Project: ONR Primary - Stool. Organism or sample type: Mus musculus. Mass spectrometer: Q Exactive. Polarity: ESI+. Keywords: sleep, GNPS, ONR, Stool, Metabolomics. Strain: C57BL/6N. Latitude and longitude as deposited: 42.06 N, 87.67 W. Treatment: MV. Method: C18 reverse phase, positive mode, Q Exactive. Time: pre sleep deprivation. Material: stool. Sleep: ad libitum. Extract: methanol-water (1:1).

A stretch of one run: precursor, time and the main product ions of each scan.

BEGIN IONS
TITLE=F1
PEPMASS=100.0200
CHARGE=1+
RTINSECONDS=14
82.0138 100
58.9982 89
77.0085 71
95.0189 13
58.9537 5
56.9652 4
59.9990 4
83.0143 4
78.0093 4
59.9409 3
END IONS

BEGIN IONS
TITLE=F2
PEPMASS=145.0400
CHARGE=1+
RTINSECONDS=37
122.0191 100
84.9597 29
121.9660 13
97.0075 8
102.9701 6
98.0962 5
116.0493 4
85.0284 3
END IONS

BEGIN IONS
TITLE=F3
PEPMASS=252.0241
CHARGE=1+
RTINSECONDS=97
252.0242 100
233.0912 35
207.0765 27
51.8942 5
END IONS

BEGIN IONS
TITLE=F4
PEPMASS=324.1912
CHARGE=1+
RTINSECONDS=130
324.1881 100
236.1754 58
110.0715 37
282.1813 28
84.0808 22
156.0766 21
278.1862 21
152.0813 8
136.0499 8
306.1740 7
END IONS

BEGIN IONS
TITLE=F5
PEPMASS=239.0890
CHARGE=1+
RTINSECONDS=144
239.0892 100
84.0808 14
194.1179 7
195.0498 6
126.0539 4
156.9313 4
100.8850 3
END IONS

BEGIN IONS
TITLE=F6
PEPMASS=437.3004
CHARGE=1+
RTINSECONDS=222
437.3061 100
84.0809 83
95.0855 25
124.0395 12
419.2928 11
311.1396 10
147.1167 10
308.2206 10
312.1447 10
119.0852 9
END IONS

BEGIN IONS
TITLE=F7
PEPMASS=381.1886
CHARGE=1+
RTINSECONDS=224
381.1867 100
301.1546 8
84.0807 7
363.1786 6
95.0856 6
55.0547 4
291.0690 3
147.8899 3
225.1108 3
70.0652 3
END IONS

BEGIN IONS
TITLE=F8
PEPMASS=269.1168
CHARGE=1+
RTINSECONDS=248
175.0753 100
269.1155 60
251.1065 41
93.0702 16
81.0699 7
121.0648 7
95.0857 7
121.1010 7
105.0699 6
55.0547 6
END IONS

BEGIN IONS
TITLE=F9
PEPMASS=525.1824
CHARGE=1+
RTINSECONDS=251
445.2256 100
427.2155 71
409.2055 20
525.1799 19
446.2322 15
428.2191 7
127.0321 7
480.3244 3
END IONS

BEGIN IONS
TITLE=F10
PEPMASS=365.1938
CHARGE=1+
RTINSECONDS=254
365.1953 100
84.0812 10
318.2063 9
69.0703 9
145.1015 8
81.0699 8
151.1120 8
125.0961 7
151.0754 7
119.0856 7
END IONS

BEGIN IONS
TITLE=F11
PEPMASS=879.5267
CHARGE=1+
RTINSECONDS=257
355.2630 100
373.2736 47
356.2666 10
213.1632 6
337.2527 5
374.2776 5
241.1954 4
159.1169 3
227.1795 3
END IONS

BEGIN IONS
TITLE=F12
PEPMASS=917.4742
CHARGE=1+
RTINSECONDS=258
527.1983 100
411.2193 38
447.2414 38
429.2320 37
355.2641 23
393.2089 18
356.2669 16
373.2723 15
528.2048 12
509.1857 11
END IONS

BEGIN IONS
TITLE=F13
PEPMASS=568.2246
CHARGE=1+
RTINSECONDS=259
527.1981 100
411.2201 77
429.2321 56
447.2417 54
393.2090 29
509.1877 20
545.2083 16
528.2063 8
465.2517 6
412.2254 5
END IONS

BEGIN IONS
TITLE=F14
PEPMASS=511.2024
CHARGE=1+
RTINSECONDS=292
431.2482 100
351.1621 95
413.2325 80
109.1005 79
81.0702 70
253.1955 69
493.1952 67
95.0855 66
442.0651 65
93.0697 65
END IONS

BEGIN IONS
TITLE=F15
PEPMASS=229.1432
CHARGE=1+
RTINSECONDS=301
147.1168 100
229.1395 71
165.1273 54
81.0700 35
105.0696 28
175.1116 27
123.1165 27
157.1010 26
119.0854 24
121.1013 15
END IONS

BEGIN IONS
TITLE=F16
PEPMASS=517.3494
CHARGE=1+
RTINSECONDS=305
517.3478 100
175.1483 10
104.1069 8
413.7055 7
173.1323 6
203.1440 6
119.0852 6
69.0706 6
81.0698 5
64.9608 4
END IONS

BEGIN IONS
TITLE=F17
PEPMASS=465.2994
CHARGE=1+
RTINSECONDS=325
465.2964 100
159.1168 48
173.1328 47
95.0854 46
145.1013 37
161.1327 32
119.0855 31
187.1485 28
109.1013 27
185.1316 26
END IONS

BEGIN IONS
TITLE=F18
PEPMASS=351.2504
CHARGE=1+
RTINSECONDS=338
351.2510 100
121.1008 4
133.1007 4
288.7076 4
282.0497 4
145.1004 4
90.0038 3
210.0126 3
147.1164 3
END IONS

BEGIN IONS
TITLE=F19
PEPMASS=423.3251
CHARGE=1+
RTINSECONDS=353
423.3206 100
95.0855 99
109.1011 74
121.1011 67
187.1478 62
145.1011 61
107.0856 59
119.0856 59
159.1165 58
201.1639 57
END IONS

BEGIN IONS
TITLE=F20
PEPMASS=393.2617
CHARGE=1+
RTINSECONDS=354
393.2616 100
109.1012 11
95.0854 10
159.1177 10
112.0397 10
161.1322 9
71.0860 9
187.1485 9
81.0698 8
119.0854 7
END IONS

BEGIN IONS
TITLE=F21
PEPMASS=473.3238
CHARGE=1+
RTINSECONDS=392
93.0696 100
95.0853 94
229.7721 88
431.9524 85
104.8984 81
60.9779 68
55.0544 60
END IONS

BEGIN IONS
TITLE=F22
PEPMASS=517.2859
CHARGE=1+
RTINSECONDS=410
517.2859 100
176.9921 25
251.0284 12
255.2106 8
347.2755 8
131.0015 8
206.8915 8
387.4593 7
195.0023 7
138.8454 6
END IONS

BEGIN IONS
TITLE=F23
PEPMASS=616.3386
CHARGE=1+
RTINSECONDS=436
616.3379 100
297.0929 41
344.0892 40
310.1005 14
227.9474 9
280.0919 8
473.0562 8
324.0630 8
END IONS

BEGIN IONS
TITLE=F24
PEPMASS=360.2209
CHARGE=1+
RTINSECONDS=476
319.1944 100
337.2044 90
91.0540 20
341.2108 10
200.2055 7
90.8647 6
193.8251 5
155.0866 5
82.9965 5
58.0654 5
END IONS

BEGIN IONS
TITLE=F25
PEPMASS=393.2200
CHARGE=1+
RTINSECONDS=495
329.1768 100
347.1875 38
309.1498 29
311.1662 21
327.1632 15
307.1347 15
330.1815 9
348.1924 4
257.0840 4
70.9583 4
END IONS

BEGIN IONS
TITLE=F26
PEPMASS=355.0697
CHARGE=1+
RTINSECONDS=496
91.0573 100
285.0091 56
355.0698 38
73.0470 37
95.0159 15
93.0365 12
117.0729 12
79.0211 11
268.9777 10
131.0885 8
END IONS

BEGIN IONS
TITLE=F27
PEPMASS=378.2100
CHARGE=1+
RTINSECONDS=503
337.1816 100
355.1931 64
335.1667 56
356.1969 11
353.1783 11
333.1514 6
338.1865 5
72.9374 5
81.0702 3
185.8630 3
END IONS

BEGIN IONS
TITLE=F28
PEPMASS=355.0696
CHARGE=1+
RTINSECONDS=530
91.0573 100
285.0092 57
73.0470 43
355.0700 31
95.0158 20
93.0366 18
117.0729 14
268.9776 11
79.0210 11
131.0887 11
END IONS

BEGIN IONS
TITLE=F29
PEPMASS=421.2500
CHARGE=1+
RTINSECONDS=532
357.2089 100
375.2195 25
339.1986 21
337.1826 18
355.1941 13
335.1652 5
380.2224 4
312.9998 4
301.9696 4
116.0211 3
END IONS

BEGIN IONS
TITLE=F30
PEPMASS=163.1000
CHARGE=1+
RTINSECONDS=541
113.9636 100
131.9741 44
72.9373 32
163.0977 29
90.9476 14
71.9295 6
133.9533 5
154.9898 3
END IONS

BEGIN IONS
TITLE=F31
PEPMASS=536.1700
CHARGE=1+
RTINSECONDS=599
299.0612 100
167.0555 47
91.0574 19
149.0449 16
344.9764 12
281.0509 10
239.0949 10
415.0350 10
300.0624 9
73.0471 8
END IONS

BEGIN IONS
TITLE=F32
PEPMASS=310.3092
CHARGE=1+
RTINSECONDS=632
310.3096 100
246.9764 11
196.8090 8
124.9584 5
156.0992 5
END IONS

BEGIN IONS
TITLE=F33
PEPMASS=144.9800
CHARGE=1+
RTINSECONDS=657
121.9661 100
62.9294 20
103.9554 10
144.9823 4
END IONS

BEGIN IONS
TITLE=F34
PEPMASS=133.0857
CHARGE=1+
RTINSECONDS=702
89.0597 100
89.0018 36
98.0074 26
64.9277 18
123.9646 6
85.8798 5
73.9324 5
93.0446 4
END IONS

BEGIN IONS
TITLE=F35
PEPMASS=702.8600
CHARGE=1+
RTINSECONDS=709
226.9514 100
90.9767 54
158.9641 49
362.9266 21
353.9979 4
82.1048 4
86.9699 4
END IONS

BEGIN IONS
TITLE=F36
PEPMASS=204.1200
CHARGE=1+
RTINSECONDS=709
113.9636 100
131.9741 39
112.9666 8
122.0710 8
154.9901 8
72.9372 7
187.0983 5
163.0977 4
END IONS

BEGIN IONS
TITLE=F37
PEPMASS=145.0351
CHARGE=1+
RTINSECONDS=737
122.0191 100
121.9661 26
84.9597 20
97.0075 9
62.9294 6
102.9703 3
END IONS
